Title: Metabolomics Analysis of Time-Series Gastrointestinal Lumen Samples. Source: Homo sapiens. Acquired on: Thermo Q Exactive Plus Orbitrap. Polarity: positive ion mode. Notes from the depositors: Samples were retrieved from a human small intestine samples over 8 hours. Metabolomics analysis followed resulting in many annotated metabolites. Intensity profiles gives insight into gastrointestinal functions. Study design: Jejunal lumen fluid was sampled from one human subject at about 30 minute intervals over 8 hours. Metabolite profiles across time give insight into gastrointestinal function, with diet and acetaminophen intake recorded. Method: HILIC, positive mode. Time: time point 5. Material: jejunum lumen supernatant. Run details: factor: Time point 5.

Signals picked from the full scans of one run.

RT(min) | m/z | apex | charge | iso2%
9.78 | 389.216 | 2.0e5 | - | -
9.78 | 111.092 | 2.0e6 | - | -
9.79 | 243.109 | 5.9e5 | 1 | -
9.79 | 431.385 | 1.9e5 | - | -
9.80 | 276.167 | 2.4e6 | 1 | -
9.80 | 75.100 | 1.0e6 | - | -
9.80 | 122.097 | 7.5e5 | 1 | -
9.80 | 214.148 | 6.2e5 | - | -
9.80 | 319.162 | 2.7e5 | - | -
9.81 | 319.199 | 2.5e5 | - | -
9.82 | 88.076 | 2.5e6 | - | -
9.82 | 286.141 | 8.7e5 | 1 | -
9.82 | 60.045 | 7.4e5 | - | -
9.82 | 275.172 | 3.6e5 | - | -
9.82 | 343.125 | 2.5e5 | - | -
9.82 | 365.106 | 2.2e6 | 1 | -
9.82 | 360.151 | 1.0e6 | 1 | -
9.82 | 115.123 | 7.2e5 | - | -
9.82 | 388.182 | 3.9e5 | 1 | -
9.83 | 74.094 | 1.9e5 | - | -
9.84 | 90.092 | 1.9e6 | - | -
9.84 | 184.986 | 1.9e6 | 1 | 45
9.84 | 248.161 | 9.9e5 | 1 | -
9.84 | 143.959 | 6.7e5 | - | -
9.84 | 139.988 | 5.4e5 | - | -
9.84 | 140.996 | 3.6e5 | - | -
9.84 | 161.970 | 3.1e5 | - | -
9.84 | 116.972 | 3.1e5 | - | -
9.84 | 145.955 | 2.5e5 | - | -
9.84 | 374.216 | 2.2e5 | - | -
9.84 | 141.984 | 2.1e5 | - | -
9.87 | 77.039 | 1.8e6 | - | -
9.87 | 214.144 | 4.2e5 | - | -
9.87 | 347.194 | 1.8e5 | - | -
9.87 | 75.100 | 1.1e6 | - | -
9.88 | 60.045 | 6.1e5 | - | -
9.89 | 303.178 | 1.2e6 | 1 | 29
9.89 | 333.188 | 4.0e5 | - | -
9.90 | 204.135 | 9.7e5 | - | -
9.90 | 115.123 | 7.0e5 | - | -
9.90 | 214.033 | 7.0e5 | 1 | -
9.90 | 122.097 | 7.0e5 | - | -
9.90 | 95.049 | 6.2e5 | - | -
9.90 | 83.061 | 5.7e5 | - | -
9.90 | 100.112 | 5.2e5 | - | -
9.90 | 270.120 | 2.7e5 | - | -
9.90 | 232.141 | 2.3e6 | 1 | -
9.90 | 276.156 | 7.8e5 | 1 | -
9.90 | 88.112 | 6.6e5 | - | -
9.90 | 243.109 | 2.1e5 | - | -
9.91 | 90.092 | 1.9e6 | - | -
9.91 | 332.194 | 1.3e6 | 1 | -
9.91 | 357.057 | 9.1e5 | 1 | -
9.91 | 380.133 | 5.0e5 | - | -
9.91 | 279.156 | 3.3e5 | - | -
9.91 | 472.253 | 2.5e5 | - | -
9.93 | 118.066 | 1.6e6 | - | -
9.93 | 275.172 | 1.2e6 | 1 | -
9.94 | 289.163 | 1.2e6 | 1 | -
9.94 | 251.161 | 6.0e5 | - | -
9.94 | 135.102 | 5.7e5 | - | -
9.94 | 337.173 | 2.5e5 | - | -
9.94 | 90.092 | 2.2e6 | - | -
9.95 | 83.061 | 5.6e5 | - | -
9.95 | 142.004 | 2.2e5 | - | -
9.95 | 360.200 | 2.1e5 | - | -
9.96 | 319.173 | 2.2e6 | 1 | -
9.96 | 381.102 | 1.9e5 | - | -
9.97 | 234.145 | 6.6e5 | - | -
9.97 | 101.079 | 4.7e5 | - | -
9.98 | 290.147 | 1.4e6 | 1 | -
9.98 | 261.157 | 9.6e5 | 1 | -
9.98 | 406.219 | 3.2e5 | 1 | -
9.98 | 362.213 | 2.6e5 | 2 | -
9.98 | 405.199 | 2.4e5 | - | -
9.99 | 116.107 | 7.6e5 | - | -
9.99 | 361.184 | 3.1e5 | - | -
9.99 | 432.221 | 2.6e5 | 1 | -
9.99 | 386.094 | 2.3e5 | - | -
10.00 | 371.168 | 5.1e5 | - | -
10.00 | 262.141 | 3.2e5 | - | -
10.01 | 60.045 | 7.7e5 | - | -
10.01 | 527.160 | 7.7e5 | 1 | -
10.01 | 522.204 | 4.9e5 | 1 | -
10.01 | 291.167 | 3.4e5 | - | -
10.01 | 404.215 | 2.3e5 | - | -
10.01 | 198.177 | 1.8e5 | - | -
10.01 | 245.057 | 5.9e5 | - | -
10.02 | 601.197 | 4.6e5 | - | -
10.03 | 214.145 | 5.0e5 | - | -
10.04 | 77.039 | 1.8e6 | 1 | -
10.05 | 142.939 | 2.1e5 | - | -
10.05 | 414.125 | 1.9e5 | - | -
10.06 | 115.123 | 7.0e5 | - | -
10.06 | 295.114 | 4.6e5 | - | -
10.06 | 214.036 | 3.4e5 | - | -
10.06 | 400.161 | 3.1e5 | - | -
10.06 | 189.091 | 2.1e5 | - | -
10.07 | 90.092 | 2.4e6 | - | -
10.07 | 204.087 | 3.7e5 | - | -
